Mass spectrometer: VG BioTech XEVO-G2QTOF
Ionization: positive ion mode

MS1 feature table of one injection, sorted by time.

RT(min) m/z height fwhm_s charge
12.68 235.139 1.2e2 10 -
12.69 187.125 2.2e2 4 -
12.69 122.923 1.8e2 9 -
12.70 349.173 4.1e2 5 -
12.70 70.065 2.0e2 3 -
12.70 200.163 1.8e2 4 -
12.70 129.113 1.5e2 5 -
12.71 158.116 4.9e2 9 -
12.71 365.171 3.3e2 6 -
12.71 429.008 1.8e2 4 -
12.72 335.204 4.0e2 4 -
12.72 351.197 3.5e2 3 -
12.72 231.099 1.8e2 8 -
12.72 115.087 1.4e2 4 -
12.72 375.210 1.2e2 5 -
12.72 353.218 1.2e2 3 -
12.73 189.962 1.8e2 4 -
12.73 102.073 1.7e2 4 -
12.73 425.156 1.6e2 7 -
12.74 289.143 5.1e2 6 -
12.75 146.980 5.5e2 4 -
12.75 431.006 1.4e2 6 -
12.75 229.084 1.2e2 4 -
12.77 425.151 3.4e2 5 -
12.79 113.103 4.2e2 5 -
12.79 121.065 2.1e2 5 -
12.79 116.071 1.5e2 4 -
12.83 91.008 3.5e2 5 -
12.83 114.017 3.5e2 6 -
12.83 99.512 2.3e2 7 -
12.84 115.963 5.2e2 6 -
12.84 178.991 5.2e2 8 -
12.84 167.012 4.1e2 4 -
12.84 102.034 3.6e2 5 -
12.84 130.049 3.2e2 2 -
12.84 180.003 2.6e2 6 -
12.85 763.128 2.6e2 3 -
12.85 108.022 1.6e2 2 -
12.85 117.959 1.6e2 6 -
12.85 252.460 1.3e2 4 -
12.85 143.039 1.2e2 5 -
12.86 154.964 4.0e2 7 -
12.86 224.989 3.3e2 8 -
12.87 149.987 5.2e2 4 -
12.87 125.963 2.9e2 3 -
12.87 183.964 2.4e2 4 -
12.87 108.960 2.4e2 3 -
12.87 130.006 2.2e2 3 -
12.87 193.005 1.5e2 4 -
12.87 199.988 1.4e2 4 -
12.88 242.981 4.1e2 4 -
12.88 140.948 2.8e2 4 -
12.88 130.965 2.5e2 5 -
12.88 171.995 1.6e2 4 -
12.88 242.985 5.0e2 5 -
12.88 254.919 1.4e2 2 -
12.89 154.967 3.0e2 5 -
12.89 128.948 2.4e2 5 -
12.89 168.998 1.5e2 4 -
12.89 124.957 1.4e2 4 -
12.89 142.985 1.2e2 2 -
12.90 102.032 1.5e2 3 -
12.90 449.102 1.4e2 2 -
12.90 176.953 4.7e2 2 -
12.90 256.918 4.8e2 2 -
12.91 284.910 4.8e2 4 -
12.91 144.983 4.6e2 5 -
12.91 249.913 3.1e2 5 -
12.91 130.964 2.8e2 1 -
12.91 146.979 2.0e2 5 -
12.91 188.955 1.9e2 2 -
12.91 354.849 1.4e2 2 -
12.91 258.908 2.5e2 2 -
12.91 242.976 2.1e2 2 -
12.91 140.953 2.0e2 7 -
12.91 199.978 2.0e2 2 -
12.91 201.976 1.9e2 5 -
12.91 243.890 1.3e2 2 -
12.92 161.980 2.3e2 2 -
12.92 160.982 1.8e2 3 -
12.92 355.833 1.6e2 1 -
12.92 356.844 1.4e2 4 -
12.92 203.969 1.4e2 1 -
12.92 255.911 1.3e2 2 -
12.92 124.953 1.8e2 2 -
12.92 285.909 1.8e2 3 -
12.93 341.809 2.6e2 2 -
12.93 253.914 2.0e2 4 -
12.93 166.953 1.5e2 4 -
12.93 125.964 1.5e2 16 -
12.93 239.890 1.4e2 6 -
12.93 144.979 2.8e2 8 -
12.93 283.903 1.5e2 5 -
12.93 196.993 1.4e2 4 -
12.96 109.022 2.1e2 12 -
12.96 242.882 1.9e2 5 -
12.97 223.991 3.9e2 4 -
12.97 202.953 2.9e2 3 -
12.97 252.922 1.4e2 5 -
12.98 158.003 2.8e2 6 -
12.98 90.007 2.2e2 8 -
12.98 115.963 1.6e2 5 -
12.98 283.916 1.4e2 9 -
12.99 137.963 1.4e2 5 -
13.00 234.955 2.0e2 6 -
13.00 130.007 2.0e2 4 -
13.01 169.960 2.7e2 4 -
13.01 156.986 1.4e2 9 -
13.01 155.973 1.3e2 7 -
13.01 140.962 1.3e2 4 -
13.01 143.038 1.3e2 8 -
13.01 181.976 1.2e2 10 -
13.02 98.511 3.5e2 14 -
13.02 158.001 2.9e2 2 -
13.02 159.969 2.4e2 5 -
13.02 147.967 2.0e2 3 -
13.02 193.929 2.0e2 3 -
13.02 140.949 1.9e2 12 -
13.02 155.995 1.6e2 3 -
13.02 98.984 1.5e2 6 -
13.02 172.991 1.5e2 4 -
13.03 202.950 3.5e2 10 -
13.03 242.429 1.3e2 7 -
13.04 180.988 2.8e2 7 -
13.04 149.990 2.4e2 7 -
13.04 111.983 2.2e2 19 -
13.04 128.971 1.8e2 7 -
13.05 200.996 1.4e2 8 -
13.05 188.957 1.2e2 7 -
13.06 169.970 5.7e2 6 -
13.06 154.964 4.9e2 5 -
13.06 139.967 1.7e2 8 -
13.10 195.993 3.3e2 6 -
13.10 170.977 1.3e2 6 -
13.11 199.988 4.5e2 18 -
13.11 114.971 2.0e2 10 -
13.11 183.959 1.7e2 5 -
13.12 111.967 1.6e2 15 -
13.12 142.964 1.5e2 6 -
13.12 158.006 1.3e2 4 -
13.13 137.964 1.8e2 10 -
13.14 156.964 3.6e2 3 -
13.14 112.958 1.2e2 13 -
13.15 172.992 1.7e2 8 -
13.15 195.998 1.4e2 8 -
13.15 153.128 1.3e2 3 -
13.15 131.929 1.2e2 14 -
13.16 258.887 2.6e2 19 -
13.16 210.931 1.6e2 9 -
13.16 149.987 1.5e2 3 -
13.16 236.941 1.2e2 8 -
13.17 110.522 2.7e2 4 -
13.17 140.994 1.6e2 4 -
13.17 219.925 1.5e2 4 -
13.18 114.969 1.5e2 7 -
13.18 89.940 1.4e2 8 -
13.18 112.515 1.3e2 3 -
13.19 182.957 4.0e2 7 -
13.19 156.966 3.3e2 17 -
13.19 111.986 1.4e2 7 -
13.20 96.960 3.6e2 13 -
13.20 170.981 1.3e2 11 -
13.23 158.002 1.6e2 7 -
13.23 149.930 1.6e2 7 -
13.24 142.960 4.6e2 16 -
13.24 143.956 3.2e2 4 -
13.24 201.957 1.5e2 8 -
13.25 183.986 2.1e2 6 -
13.25 187.963 1.2e2 4 -
13.26 193.929 2.6e2 6 -
13.26 275.890 1.6e2 14 -
13.27 128.971 2.1e2 4 -
13.27 159.964 5.0e2 20 -
13.27 241.880 1.6e2 4 -
13.27 223.989 1.2e2 3 -
13.28 202.955 1.9e2 3 -
13.28 210.928 1.3e2 3 -
13.30 186.981 2.5e2 5 -
13.30 172.994 1.3e2 2 -
13.30 183.991 1.2e2 6 -
13.31 145.950 1.4e2 4 -
13.31 112.955 1.4e2 3 -
13.32 96.961 3.5e2 11 -
13.33 184.958 1.3e2 3 -
13.34 199.990 2.1e2 4 -
13.37 137.963 1.2e2 4 -
13.37 98.513 1.2e2 5 -
13.37 195.992 1.3e2 6 -
13.39 180.984 1.2e2 3 -
13.39 96.964 1.2e2 3 -
13.40 201.955 1.4e2 6 -
13.41 187.965 1.6e2 5 -
13.41 107.949 1.5e2 2 -
13.42 156.968 2.6e2 8 -
13.42 258.890 2.4e2 5 -
13.42 140.998 1.4e2 4 -
13.42 112.957 1.3e2 8 -
13.43 184.960 1.8e2 3 -
13.44 171.992 5.0e2 2 -
13.44 131.970 1.8e2 4 -
13.45 159.964 4.8e2 8 -
13.45 145.925 2.3e2 10 -
13.45 140.994 1.2e2 7 -
13.45 143.958 5.2e2 36 -
13.45 100.931 1.4e2 6 -
13.45 158.000 1.4e2 5 -
13.46 258.883 2.3e2 4 -
13.46 241.886 1.8e2 4 -
13.47 187.960 2.3e2 14 -
13.48 96.963 1.6e2 4 -
13.48 131.967 1.4e2 4 -
13.51 263.869 1.5e2 7 -
13.51 146.939 1.3e2 9 -
13.51 164.944 1.3e2 4 -
13.52 98.513 1.3e2 5 -
13.52 140.958 1.2e2 4 -
13.53 154.992 2.3e2 5 -
13.53 186.984 1.6e2 5 -
13.53 276.899 1.4e2 3 -
13.53 154.963 1.3e2 5 -
13.55 184.981 2.6e2 3 -
13.56 161.968 2.1e2 6 -
13.56 171.990 2.2e2 4 -
13.56 202.952 1.4e2 2 -
13.57 187.966 1.6e2 5 -
13.58 258.892 2.0e2 2 -
13.59 107.945 1.2e2 3 -
13.59 89.937 1.4e2 2 -
13.60 258.882 2.0e2 4 -
13.60 161.973 1.5e2 3 -
13.60 145.929 3.1e2 32 -
13.60 201.951 1.3e2 2 -
13.61 139.963 4.8e2 14 1
13.61 154.966 3.0e2 3 -
13.61 107.949 2.3e2 6 -
13.62 143.963 2.4e2 5 -
13.62 149.931 1.3e2 5 -
13.62 114.971 1.2e2 3 -
13.63 154.990 1.7e2 9 -
13.63 147.934 1.6e2 3 -
13.63 96.963 1.5e2 3 -
13.65 187.961 1.4e2 4 -
13.66 117.933 3.1e2 10 -
13.66 169.968 1.2e2 2 -
13.67 172.971 1.3e2 3 -
13.67 116.945 1.2e2 2 -
13.69 171.989 1.6e2 2 -
13.69 140.992 1.4e2 2 -
13.70 184.984 3.9e2 15 -
13.70 145.953 2.6e2 6 -
13.70 100.931 1.9e2 4 -
13.70 131.929 1.4e2 1 -
13.70 145.932 2.1e2 7 -
13.70 187.964 1.7e2 4 -
13.70 202.948 1.3e2 2 -
13.71 235.869 1.5e2 4 -
13.71 137.965 1.2e2 5 -
13.72 145.928 2.6e2 2 -
13.72 163.963 1.2e2 2 -
13.73 258.882 2.0e2 2 -
13.73 171.995 1.3e2 3 -
13.73 146.935 3.2e2 11 -
13.73 154.987 1.9e2 4 -
13.73 96.959 1.6e2 4 -
13.73 131.933 1.5e2 2 -
13.75 142.960 5.0e2 2 -
13.75 161.968 1.9e2 5 -
13.75 143.960 3.8e2 3 -
13.75 182.960 2.7e2 6 -
13.76 246.864 1.3e2 2 -
13.77 263.864 1.6e2 5 -
13.77 100.929 1.5e2 5 -
13.78 287.891 1.5e2 3 -
13.78 131.968 1.4e2 4 -
13.81 107.950 3.1e2 5 1
13.81 145.929 3.2e2 5 -
13.81 164.949 2.3e2 7 -
13.81 154.966 1.8e2 4 -
13.82 136.952 3.3e2 8 -
13.83 143.960 4.6e2 2 -
13.83 96.962 1.4e2 5 -
13.83 241.889 1.3e2 2 -
13.83 169.979 1.2e2 2 -
13.85 184.985 2.0e2 2 -
13.85 131.927 1.3e2 2 -
13.85 171.990 1.2e2 3 -
13.86 145.951 1.3e2 5 -
13.86 163.965 1.2e2 2 -
13.86 180.991 1.2e2 2 -
13.87 154.971 1.2e2 2 -
13.88 163.940 5.4e2 29 -
13.88 126.972 1.7e2 2 -
13.89 154.966 1.8e2 3 -
13.89 184.993 1.2e2 6 -
13.91 184.987 2.4e2 2 -
13.91 96.960 1.3e2 4 -
13.96 97.968 5.0e2 10 -
13.96 136.953 4.3e2 8 -
13.96 142.958 4.9e2 5 -
13.96 96.963 1.4e2 4 -
13.97 117.932 2.9e2 9 -
13.97 186.980 1.2e2 10 -
13.98 128.955 1.8e2 3 -
13.98 164.944 2.5e2 2 -
13.99 145.954 1.6e2 12 -
14.00 100.931 2.0e2 4 -
14.01 154.966 1.9e2 3 -
14.01 161.970 1.4e2 11 -
14.02 182.958 2.0e2 3 -
14.02 100.934 1.3e2 4 -
14.03 142.957 4.1e2 8 -
14.03 184.984 2.8e2 2 -
14.03 187.960 2.1e2 11 -
14.03 116.947 2.0e2 4 -
14.04 146.937 4.5e2 9 -
14.04 164.948 2.9e2 1 -
14.05 241.885 1.3e2 8 -
14.05 114.969 1.2e2 6 -
14.07 258.884 2.2e2 3 -
14.07 161.969 1.8e2 4 -
14.07 128.969 1.3e2 4 -
14.07 235.872 1.2e2 5 -
14.10 182.961 2.0e2 5 -
14.11 146.936 3.6e2 4 -
14.11 154.991 1.7e2 9 -
14.11 156.964 1.8e2 2 -
14.12 184.983 2.2e2 8 -
14.13 117.937 2.7e2 3 -
14.14 187.962 2.1e2 3 -
14.14 140.994 1.5e2 2 -
14.15 235.867 1.8e2 2 -
14.16 145.931 2.5e2 3 -
14.16 97.971 2.0e2 3 -
14.16 142.961 3.0e2 7 -
14.16 145.951 1.5e2 4 -
14.16 258.887 1.4e2 2 -
14.17 146.932 1.7e2 2 -
14.17 164.948 1.4e2 3 -
14.18 182.980 3.9e2 3 -
14.19 145.928 4.1e2 8 -
14.19 171.991 1.4e2 3 -
14.21 258.887 1.4e2 6 -
14.21 153.124 1.2e2 4 -
14.22 164.946 1.4e2 5 -
14.22 140.992 1.4e2 4 -
14.25 136.949 2.1e2 4 -
14.25 163.948 1.5e2 5 -
14.25 96.963 1.4e2 5 -
14.26 107.950 3.2e2 5 -
14.26 171.995 1.6e2 3 -
14.26 223.064 1.3e2 5 -
14.26 161.965 1.2e2 3 -
14.28 193.929 1.2e2 2 -
14.29 142.958 2.6e2 7 -
14.29 136.953 2.4e2 8 -
14.30 159.973 1.7e2 2 -
14.30 171.993 1.4e2 1 -
14.30 161.968 1.3e2 2 -
14.30 136.946 1.7e2 3 -
14.31 184.986 2.8e2 15 1
14.31 153.128 1.3e2 2 -
14.31 202.948 1.2e2 2 -
14.32 159.966 5.5e2 5 -
14.32 182.961 1.6e2 3 -
14.32 275.891 1.3e2 2 -
14.32 258.891 1.5e2 2 -
14.33 182.986 5.4e2 12 -
14.33 117.937 4.0e2 4 -
14.35 159.971 4.3e2 2 -
14.35 107.949 3.6e2 4 -
14.35 241.882 1.4e2 2 -
14.35 154.966 1.3e2 6 -
14.35 139.967 1.2e2 2 -
14.36 107.952 3.2e2 6 -
14.36 156.967 2.4e2 5 -
14.36 153.127 1.2e2 4 -
14.36 146.939 2.5e2 6 -
14.36 147.934 1.5e2 1 -
14.36 164.950 1.3e2 3 -
14.37 156.963 1.5e2 4 -
14.38 145.932 3.3e2 6 -
14.38 182.967 1.7e2 5 -
14.40 145.954 1.3e2 6 -
14.41 142.962 2.4e2 5 -
14.41 161.968 1.7e2 3 -
14.42 163.940 5.6e2 8 -
14.42 184.982 1.7e2 3 -
14.43 143.959 4.0e2 10 -
14.43 169.976 1.4e2 2 -
14.45 184.986 1.6e2 2 -
14.46 146.935 1.8e2 4 -
14.46 159.972 2.1e2 4 -
14.47 182.987 4.3e2 3 -
14.47 117.934 4.2e2 5 -
14.47 139.964 2.8e2 4 -
14.48 96.961 2.4e2 3 -
14.48 89.940 1.3e2 3 -
14.50 142.961 3.7e2 7 -
14.50 161.967 1.6e2 3 -
14.50 133.948 1.3e2 2 -
